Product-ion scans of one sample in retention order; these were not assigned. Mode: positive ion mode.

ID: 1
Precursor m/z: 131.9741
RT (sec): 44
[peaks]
60.987:15
61.011:18
72.938:4
78.998:21
80.993:5
90.904:7
97.008:36
99.004:71
104.009:3
122.019:100

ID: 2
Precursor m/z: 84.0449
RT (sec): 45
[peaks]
56.050:24
67.030:1
84.045:100

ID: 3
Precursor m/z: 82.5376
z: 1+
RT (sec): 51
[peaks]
55.055:3
56.050:5
62.024:17
71.030:100
80.035:3

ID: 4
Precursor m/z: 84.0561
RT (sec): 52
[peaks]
56.050:40
67.030:1
67.055:1
84.056:100

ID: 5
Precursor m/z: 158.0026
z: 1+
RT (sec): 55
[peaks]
54.948:22
70.942:24
78.998:33
84.960:5
88.953:10
97.008:100
106.992:31
111.969:49
125.003:89
129.979:19

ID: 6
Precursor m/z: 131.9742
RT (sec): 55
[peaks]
60.987:12
61.011:20
72.938:5
78.998:17
80.993:8
86.097:3
90.904:6
97.008:36
99.004:69
122.019:100

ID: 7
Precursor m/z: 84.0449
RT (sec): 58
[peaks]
56.050:20
84.045:100

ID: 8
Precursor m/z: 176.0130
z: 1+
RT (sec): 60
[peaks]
60.987:9
78.998:37
81.001:7
84.960:5
88.953:4
97.008:97
106.992:35
125.003:100
158.003:26
176.013:14

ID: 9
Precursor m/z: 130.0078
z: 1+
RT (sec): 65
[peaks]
60.987:11
78.998:24
84.045:3
84.081:4
88.953:14
88.991:5
97.008:100
102.022:6
107.001:5
120.024:16

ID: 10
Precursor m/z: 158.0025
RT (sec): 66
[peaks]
54.948:19
70.942:23
78.998:31
84.960:5
88.953:10
97.008:100
106.992:26
111.969:42
125.003:80
129.979:18

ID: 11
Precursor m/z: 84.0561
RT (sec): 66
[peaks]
53.003:1
56.050:36
67.030:1
67.055:1
84.056:100

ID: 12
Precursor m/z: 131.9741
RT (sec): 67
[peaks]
60.987:14
61.011:20
68.050:4
72.938:6
78.998:20
80.993:6
90.904:8
97.008:37
99.004:72
122.019:100

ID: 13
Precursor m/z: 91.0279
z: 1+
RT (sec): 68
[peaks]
56.965:100
58.961:3
65.039:8
67.928:2
68.012:7
71.085:2
72.938:28
73.040:3
79.018:3

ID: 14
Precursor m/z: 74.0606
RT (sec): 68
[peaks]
56.050:36
57.034:9
57.058:1
57.071:2
74.061:100

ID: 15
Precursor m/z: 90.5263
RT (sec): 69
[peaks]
56.965:100
70.013:4
79.018:10

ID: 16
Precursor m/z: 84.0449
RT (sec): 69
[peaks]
56.050:19
84.045:100

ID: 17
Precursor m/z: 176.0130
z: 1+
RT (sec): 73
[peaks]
60.987:9
78.998:40
81.001:10
97.008:96
106.992:37
122.019:5
125.003:100
130.017:5
158.003:23
176.013:12

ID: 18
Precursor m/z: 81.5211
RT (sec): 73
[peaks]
52.028:4
56.965:100
79.055:19

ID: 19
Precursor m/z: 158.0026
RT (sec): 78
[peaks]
54.948:22
70.942:23
78.998:28
84.960:5
88.953:10
97.008:100
106.992:26
111.969:41
125.003:75
129.979:18

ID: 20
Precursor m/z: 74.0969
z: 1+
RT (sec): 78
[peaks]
56.050:47
57.034:12
57.071:3
74.097:100

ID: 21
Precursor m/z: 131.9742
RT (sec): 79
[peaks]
60.987:13
61.011:20
68.050:3
72.938:4
78.998:16
80.993:6
90.904:8
97.008:42
99.004:83
122.019:100

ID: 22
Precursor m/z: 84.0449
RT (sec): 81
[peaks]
56.050:22
84.045:100

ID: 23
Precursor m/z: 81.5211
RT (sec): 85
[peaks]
51.066:3
56.965:100
78.034:3
79.055:13

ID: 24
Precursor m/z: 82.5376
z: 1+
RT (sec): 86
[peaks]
55.055:4
56.050:3
62.024:16
71.030:100
80.035:4

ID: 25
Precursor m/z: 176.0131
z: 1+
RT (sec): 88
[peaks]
60.987:9
78.998:38
81.001:6
97.008:100
106.992:39
122.019:5
125.003:94
130.017:5
158.003:22
176.013:15

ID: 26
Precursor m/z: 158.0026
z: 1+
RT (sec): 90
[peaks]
54.947:23
60.987:7
70.942:25
78.998:32
88.953:11
97.008:100
106.992:27
111.969:51
125.003:86
129.979:18

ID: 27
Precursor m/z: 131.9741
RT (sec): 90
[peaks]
60.987:11
61.011:15
72.938:5
78.998:19
80.993:6
90.904:8
97.008:40
99.004:68
104.009:3
122.019:100

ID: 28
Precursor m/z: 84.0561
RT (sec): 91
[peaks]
56.050:41
84.056:100

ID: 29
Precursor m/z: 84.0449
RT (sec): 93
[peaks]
53.003:1
56.050:21
84.045:100

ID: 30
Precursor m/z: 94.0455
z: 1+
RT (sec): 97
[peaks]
62.024:19
67.030:5
71.030:100
80.035:4

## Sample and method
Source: Arabidopsis thaliana
MS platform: Q Exactive
Genotype: wild type (Col)
Method: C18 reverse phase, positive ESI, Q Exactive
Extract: methanol-water (1:1)
Time: 3 h after wounding
Setting: ambient light
Treatment: wounding
Material: leaves
Dataset: Athaliana WT mutant 0-6h positive mode
Accession: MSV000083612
